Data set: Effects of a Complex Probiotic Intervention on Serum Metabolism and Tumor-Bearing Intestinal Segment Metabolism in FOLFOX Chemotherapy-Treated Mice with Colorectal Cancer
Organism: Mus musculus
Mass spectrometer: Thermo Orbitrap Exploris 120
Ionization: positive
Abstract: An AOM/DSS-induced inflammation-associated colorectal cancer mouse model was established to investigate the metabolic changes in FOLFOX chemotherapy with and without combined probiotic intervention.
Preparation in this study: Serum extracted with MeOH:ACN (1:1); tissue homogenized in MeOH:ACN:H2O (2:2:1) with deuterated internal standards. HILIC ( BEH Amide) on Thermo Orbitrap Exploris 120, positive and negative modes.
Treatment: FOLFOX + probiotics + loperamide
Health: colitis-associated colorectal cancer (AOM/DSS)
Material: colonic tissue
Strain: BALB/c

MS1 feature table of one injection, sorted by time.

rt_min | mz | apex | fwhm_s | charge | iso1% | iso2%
3.69 | 434.127 | 9.9e5 | 3 | - | - | -
3.69 | 446.159 | 9.3e5 | 3 | - | - | -
3.69 | 622.208 | 6.3e5 | 3 | - | - | -
3.69 | 381.043 | 4.6e5 | 4 | - | - | -
3.69 | 70.023 | 2.7e5 | 3 | - | - | -
3.70 | 622.172 | 2.6e6 | 3 | 1 | 24 | -
3.70 | 125.001 | 2.1e6 | 3 | - | - | -
3.70 | 283.110 | 1.3e6 | 3 | - | - | -
3.70 | 71.073 | 6.6e5 | 3 | - | - | -
3.70 | 619.197 | 6.3e5 | 3 | - | - | -
3.70 | 407.117 | 6.2e5 | 3 | - | - | -
3.70 | 124.998 | 6.2e5 | 3 | - | - | -
3.70 | 521.142 | 6.0e5 | 3 | - | - | -
3.70 | 86.096 | 5.6e5 | 18 | - | - | -
3.70 | 383.069 | 4.3e5 | 3 | - | - | -
3.70 | 98.986 | 4.3e5 | 4 | - | - | -
3.70 | 378.069 | 4.2e5 | 3 | - | - | -
3.70 | 340.101 | 3.9e5 | 3 | - | - | -
3.70 | 98.983 | 3.6e5 | 3 | - | - | -
3.70 | 356.077 | 3.3e5 | 3 | - | - | -
3.70 | 71.074 | 3.3e5 | 3 | - | - | -
3.70 | 166.064 | 3.1e5 | 2 | - | - | -
3.70 | 86.098 | 3.0e5 | 3 | - | - | -
3.70 | 236.992 | 3.0e5 | 3 | - | - | -
3.70 | 142.035 | 1.8e5 | 31 | - | - | -
3.71 | 262.103 | 2.3e6 | 3 | - | - | -
3.71 | 404.131 | 2.1e6 | 3 | - | - | -
3.71 | 384.065 | 1.4e6 | 3 | 1 | 28 | -
3.71 | 386.120 | 1.4e6 | 4 | - | - | -
3.71 | 483.187 | 1.2e6 | 3 | - | - | -
3.71 | 347.109 | 1.0e6 | 2 | - | - | -
3.71 | 501.197 | 1.0e6 | 3 | - | - | -
3.71 | 414.186 | 8.7e5 | 3 | - | - | -
3.71 | 440.060 | 7.6e5 | 3 | - | - | -
3.71 | 403.134 | 5.6e5 | 3 | - | - | -
3.71 | 432.221 | 5.6e5 | 3 | - | - | -
3.71 | 255.064 | 5.3e5 | 3 | - | - | -
3.71 | 426.112 | 3.6e5 | 3 | - | - | -
3.71 | 189.098 | 2.9e5 | 4 | - | - | -
3.72 | 176.092 | 2.4e6 | 3 | - | - | -
